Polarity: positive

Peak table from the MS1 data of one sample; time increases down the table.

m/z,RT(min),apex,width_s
101.965,18.75,5.1e0,3
156.978,18.76,1.0e1,5
242.873,18.76,4.1e0,5
130.965,18.77,4.4e1,5
186.968,18.79,2.3e1,4
171.157,18.79,7.1e0,4
157.033,18.79,5.1e0,3
128.951,18.80,3.8e1,4
128.956,18.80,4.2e1,12
163.940,18.80,1.2e1,5
130.970,18.81,4.9e1,11
136.955,18.82,6.1e0,4
108.968,18.82,3.0e0,4
158.966,18.83,6.9e1,14
107.950,18.83,1.6e1,3
100.933,18.83,1.1e1,4
392.786,18.83,2.0e0,3
117.935,18.85,3.8e1,7
135.948,18.85,3.0e1,3
139.958,18.85,1.1e1,4
464.724,18.85,2.0e0,4
211.927,18.87,3.0e0,2
111.025,18.88,1.2e1,2
129.962,18.88,5.1e0,4
195.911,18.88,3.0e0,3
235.870,18.90,7.0e0,6
102.085,18.90,6.1e0,4
101.963,18.91,5.1e0,4
183.987,18.91,2.0e0,4
410.786,18.91,2.0e0,4
107.949,18.91,2.1e1,5
149.945,18.92,4.1e0,4
142.958,18.96,1.6e1,5
159.972,18.98,1.4e1,7
241.903,18.98,1.2e1,4
252.874,18.98,3.3e0,3
117.938,19.00,3.6e1,11
171.149,19.00,6.1e0,5
125.962,19.00,4.1e0,5
102.094,19.01,3.0e0,4
107.950,19.01,2.1e1,4
133.920,19.01,2.0e0,4
193.919,19.02,7.8e0,4
248.054,19.02,2.0e0,3
296.851,19.03,3.0e0,3
258.881,19.05,2.1e1,5
142.965,19.05,2.1e1,6
118.946,19.06,4.6e1,16
223.080,19.06,3.0e0,5
128.951,19.07,4.1e1,12
107.066,19.07,3.0e0,5
149.952,19.07,1.1e1,9
158.963,19.08,6.9e1,9
135.946,19.08,4.0e1,25
230.894,19.08,2.0e0,3
112.948,19.09,4.1e0,3
224.916,19.09,2.0e0,4
138.970,19.11,3.0e0,5
111.033,19.13,7.1e0,6
415.771,19.14,5.1e0,4
100.928,19.15,1.2e1,8
170.909,19.15,4.1e0,5
313.039,19.15,3.0e0,6
139.965,19.18,1.3e1,5
115.960,19.18,4.1e0,6
211.942,19.18,4.1e0,5
107.947,19.19,2.0e1,5
142.966,19.20,1.6e1,4
128.955,19.21,4.2e1,3
186.961,19.22,2.1e1,9
146.947,19.22,1.8e1,6
144.952,19.22,5.3e0,4
113.965,19.23,5.7e1,13
130.970,19.24,3.5e1,12
129.046,19.25,4.1e0,4
145.935,19.27,3.8e1,3
114.958,19.29,8.1e0,5
116.957,19.29,5.1e0,5
164.941,19.29,4.1e0,7
108.906,19.30,4.1e0,4
158.963,19.33,6.6e1,8
171.174,19.33,4.1e0,5
154.965,19.33,4.1e0,3
126.959,19.34,7.1e0,5
107.950,19.35,1.8e1,5
158.966,19.36,6.0e1,6
100.938,19.36,1.0e1,5
139.976,19.36,1.0e1,3
179.060,19.36,3.0e0,4
107.069,19.38,2.0e0,4
145.934,19.40,4.1e1,5
111.033,19.40,1.1e1,8
161.965,19.40,4.1e0,3
135.947,19.41,4.1e1,6
100.933,19.41,7.1e0,4
276.893,19.41,6.1e0,2
163.934,19.44,1.5e1,5
146.944,19.44,1.0e1,4
149.050,19.44,5.8e0,5
186.965,19.45,1.8e1,5
142.968,19.45,1.6e1,4
